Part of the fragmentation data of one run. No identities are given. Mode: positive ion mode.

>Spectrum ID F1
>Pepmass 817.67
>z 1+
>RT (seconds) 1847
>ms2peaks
(680.9477; 100)
(759.0859; 87)
(775.6541; 79)
(759.6038; 69)
(657.4606; 57)
(689.2361; 51)
(561.4708; 47)
(457.2271; 47)
(671.5956; 43)
(411.1939; 43)
(760.2453; 40)
(425.2678; 36)
(494.3430; 36)
(773.3930; 35)
(700.3999; 34)
(719.4266; 34)
(757.7343; 34)
(801.5837; 32)
(633.4224; 31)
(520.0439; 31)
(449.1621; 29)
(799.5735; 29)
(452.2440; 26)
(548.8847; 25)
(777.7450; 25)
(750.9977; 25)
(481.0811; 24)
(467.3875; 23)
(532.4439; 22)
(451.5278; 22)
(428.1169; 21)
(496.1998; 20)
(479.2894; 20)
(644.5058; 18)
(430.9886; 15)
(480.0789; 15)

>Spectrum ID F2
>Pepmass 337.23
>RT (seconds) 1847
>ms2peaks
(319.1964; 100)
(320.2195; 63)
(309.1398; 34)
(277.0561; 30)
(293.1343; 26)
(278.1414; 23)
(278.9345; 17)
(295.1182; 15)
(281.2546; 15)
(263.2357; 14)
(292.0976; 14)
(294.0798; 13)
(255.1755; 12)
(207.9953; 12)
(161.0080; 12)
(322.0698; 11)
(268.9594; 11)
(323.2006; 11)
(310.0930; 10)
(239.1703; 10)
(253.0383; 9)
(170.1548; 8)
(305.3325; 8)
(291.0501; 8)
(280.1790; 8)
(183.9509; 7)
(251.1806; 7)
(226.1127; 7)
(219.2453; 7)
(282.0717; 7)
(247.1239; 7)
(295.9592; 6)
(268.1128; 6)
(227.1564; 6)
(225.2119; 6)
(182.1575; 6)

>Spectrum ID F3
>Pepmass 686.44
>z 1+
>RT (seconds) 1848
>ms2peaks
(639.7289; 100)
(669.2132; 72)
(667.6528; 63)
(642.6643; 58)
(659.4039; 57)
(642.0392; 47)
(686.4332; 46)
(356.2624; 46)
(629.4247; 45)
(473.9392; 43)
(374.8217; 40)
(381.2827; 38)
(558.5396; 33)
(625.5883; 32)
(597.4445; 32)
(468.4301; 31)
(429.2482; 30)
(668.4513; 28)
(354.9924; 26)
(319.9109; 25)
(658.3244; 24)
(400.3101; 24)
(461.1007; 22)
(651.4341; 22)
(279.2449; 21)
(650.2567; 21)
(641.2839; 21)
(526.3550; 20)
(643.4868; 19)
(417.4547; 19)
(367.2484; 19)
(502.3529; 19)
(407.0142; 19)
(351.3305; 18)
(611.3377; 18)
(427.4313; 18)

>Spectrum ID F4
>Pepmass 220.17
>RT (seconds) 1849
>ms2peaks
(203.0624; 100)
(202.0521; 94)
(204.0944; 60)
(192.2021; 38)
(178.1641; 32)
(176.1386; 30)
(164.1304; 22)
(205.0301; 19)
(162.1646; 19)
(179.0177; 15)
(177.0688; 15)
(174.1445; 14)
(148.0297; 11)
(175.1986; 11)
(189.1617; 9)
(160.9410; 9)
(136.9263; 9)
(159.9000; 9)
(188.1838; 9)
(136.0116; 8)
(151.9557; 8)
(150.1106; 8)
(191.1944; 8)
(121.9697; 8)
(137.9007; 7)
(114.1072; 6)
(164.9699; 5)
(146.9964; 5)
(180.0148; 5)
(132.9386; 4)
(108.0361; 4)
(193.2245; 4)
(148.9993; 4)
(121.0335; 3)
(126.0071; 3)
(109.0682; 3)

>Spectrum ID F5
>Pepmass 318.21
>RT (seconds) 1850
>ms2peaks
(300.1296; 100)
(301.2097; 35)
(290.0181; 31)
(274.0125; 20)
(272.0175; 17)
(273.1333; 16)
(275.2061; 14)
(258.1216; 13)
(276.9669; 11)
(245.9909; 10)
(259.2348; 9)
(185.9878; 9)
(276.1076; 8)
(200.1421; 7)
(261.2514; 7)
(218.0888; 7)
(247.2396; 6)
(308.9991; 6)
(176.1918; 6)
(282.1708; 5)
(260.2825; 5)
(234.2985; 5)
(262.0198; 5)
(228.1478; 5)
(289.1109; 5)
(174.0357; 5)
(149.1037; 5)
(263.1148; 5)
(204.1219; 4)
(285.2605; 4)
(214.0221; 4)
(187.0725; 4)
(140.9589; 4)
(187.7729; 4)
(233.1591; 3)
(203.1643; 3)

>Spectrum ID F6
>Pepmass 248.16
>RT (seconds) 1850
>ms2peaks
(230.0388; 100)
(231.0538; 40)
(206.1001; 36)
(220.1446; 30)
(188.1657; 22)
(233.1874; 18)
(205.0576; 18)
(189.1727; 18)
(162.1261; 17)
(177.9892; 15)
(192.1618; 12)
(164.0209; 11)
(204.1430; 11)
(174.1209; 9)
(190.0922; 9)
(203.1001; 8)
(201.9310; 8)
(207.0327; 8)
(200.0785; 7)
(217.2345; 6)
(175.0966; 6)
(176.9694; 6)
(191.1664; 6)
(214.0211; 5)
(219.2375; 5)
(231.9888; 5)
(138.0087; 5)
(226.9463; 5)
(152.0957; 5)
(185.1544; 4)
(229.0715; 4)
(179.2094; 4)
(193.1690; 4)
(215.8952; 4)
(176.1117; 3)
(96.0197; 3)

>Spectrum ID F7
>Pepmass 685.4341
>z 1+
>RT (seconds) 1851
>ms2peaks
(667.3506; 100)
(641.3855; 63)
(638.9600; 60)
(642.2137; 35)
(617.1395; 35)
(496.8357; 33)
(639.4706; 31)
(416.2951; 29)
(395.4066; 28)
(597.2321; 25)
(614.4171; 23)
(525.3605; 23)
(511.2374; 23)
(379.1143; 21)
(625.8904; 21)
(399.0437; 20)
(629.3946; 19)
(565.6772; 18)
(389.0349; 17)
(548.6581; 17)
(421.0891; 16)
(280.0557; 16)
(551.0302; 16)
(522.9814; 15)
(524.3133; 15)
(366.1676; 14)
(312.0852; 14)
(481.5492; 14)
(658.3905; 14)
(418.0091; 14)
(341.2436; 13)
(640.1750; 13)
(657.3306; 13)
(515.0847; 13)
(627.5928; 13)
(530.4951; 12)

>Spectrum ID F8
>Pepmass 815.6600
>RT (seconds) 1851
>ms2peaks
(757.2802; 100)
(797.5360; 69)
(793.7237; 68)
(711.3563; 57)
(367.2017; 44)
(641.9796; 39)
(625.3248; 37)
(453.1486; 33)
(773.5466; 31)
(769.3976; 25)
(725.6635; 23)
(513.1355; 22)
(430.4044; 21)
(788.4183; 21)
(730.6730; 20)
(408.1707; 18)
(645.9048; 18)
(778.8512; 18)
(487.3668; 17)
(505.5803; 16)
(494.7876; 15)
(757.9160; 15)
(699.6353; 14)
(620.9349; 14)
(455.0938; 13)
(399.1013; 12)
(375.0835; 11)
(598.3145; 11)
(557.1526; 11)
(522.3178; 10)
(429.2245; 10)
(629.7387; 10)
(695.5089; 10)
(724.8281; 9)
(747.3732; 8)
(614.5749; 8)

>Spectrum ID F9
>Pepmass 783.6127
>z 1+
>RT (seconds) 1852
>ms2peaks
(765.5911; 100)
(437.4968; 28)
(747.6165; 23)
(617.4516; 19)
(325.2783; 17)
(446.2490; 17)
(724.2209; 13)
(490.2934; 13)
(661.4375; 12)
(609.1472; 11)
(714.8477; 10)
(554.1740; 10)
(413.2240; 9)
(321.2792; 9)
(738.4005; 9)
(657.6506; 9)
(399.2417; 8)
(667.0299; 7)
(739.0381; 7)
(721.4121; 7)
(333.3669; 7)
(414.2856; 6)
(416.2772; 5)
(535.3704; 5)
(720.9105; 5)
(375.2420; 5)
(419.0019; 5)
(405.0526; 5)
(389.2060; 4)
(736.9706; 4)
(281.2814; 4)
(408.8858; 4)
(664.1955; 4)
(425.1934; 4)
(289.1422; 4)
(654.1290; 3)

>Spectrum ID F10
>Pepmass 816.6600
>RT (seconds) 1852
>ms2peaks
(758.4119; 100)
(679.6034; 30)
(747.9171; 29)
(772.8180; 27)
(712.3331; 26)
(689.4368; 24)
(664.6102; 22)
(424.2715; 21)
(658.2261; 19)
(757.6264; 19)
(770.0034; 19)
(684.0704; 17)
(700.7820; 17)
(613.4570; 17)
(800.4085; 16)
(442.8082; 16)
(506.5391; 16)
(444.9816; 15)
(369.2253; 15)
(409.3344; 14)
(728.0552; 14)
(774.0879; 13)
(460.2515; 13)
(525.0883; 13)
(407.3001; 13)
(333.3136; 12)
(637.5662; 12)
(604.3896; 12)
(401.0824; 11)
(736.5709; 11)
(431.3840; 11)
(688.5605; 10)
(427.2363; 10)
(698.9916; 10)
(465.0992; 10)
(505.0642; 9)

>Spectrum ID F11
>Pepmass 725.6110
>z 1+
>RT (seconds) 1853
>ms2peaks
(431.2721; 100)
(708.2439; 85)
(432.1407; 75)
(359.2417; 57)
(551.2245; 47)
(599.2606; 44)
(590.8353; 42)
(600.2806; 42)
(709.2967; 30)
(446.2878; 26)
(474.3809; 24)
(501.3041; 24)
(455.5263; 23)
(607.0466; 21)
(470.3976; 21)
(281.2628; 20)
(657.8882; 18)
(396.6611; 17)
(302.2415; 17)
(645.3524; 17)
(699.3027; 16)
(392.3969; 15)
(343.1621; 15)
(434.3221; 15)
(690.4055; 15)
(322.1728; 15)
(473.2455; 15)
(454.3688; 14)
(461.5020; 14)
(702.6392; 13)
(581.2857; 13)
(456.1593; 12)
(665.0895; 12)
(629.4263; 12)
(432.7203; 12)
(613.2612; 12)

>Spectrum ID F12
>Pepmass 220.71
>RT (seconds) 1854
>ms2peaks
(203.0844; 100)
(202.0713; 72)
(204.0671; 59)
(178.0946; 42)
(179.1203; 36)
(192.0598; 26)
(177.0325; 24)
(162.9782; 24)
(176.0160; 23)
(161.0605; 18)
(193.1926; 16)
(162.0756; 16)
(164.0362; 15)
(205.1988; 14)
(175.0675; 14)
(190.1607; 13)
(150.0601; 11)
(160.0080; 11)
(165.0398; 10)
(135.9592; 10)
(151.1284; 10)
(206.0160; 9)
(113.9090; 8)
(180.0897; 8)
(153.1235; 5)
(107.9933; 5)
(148.0359; 4)
(158.9379; 4)
(191.2196; 4)
(97.0182; 4)
(122.1149; 4)
(124.9434; 4)
(136.9735; 4)
(174.1960; 4)
(147.0929; 3)
(146.0468; 3)

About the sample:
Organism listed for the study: Coral reef sea water
MS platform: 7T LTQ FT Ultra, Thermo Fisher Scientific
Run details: setting: near-shore hard bottom reef; method: reverse phase LC, positive ESI, FT-ICR; material: seawater dissolved organic matter extract; treatment: off reef seawater
Dataset: MetaboLights MTBLS281 - GNPS Sponge exhalent seawater contains a unique chemical profile of dissolved organic matter
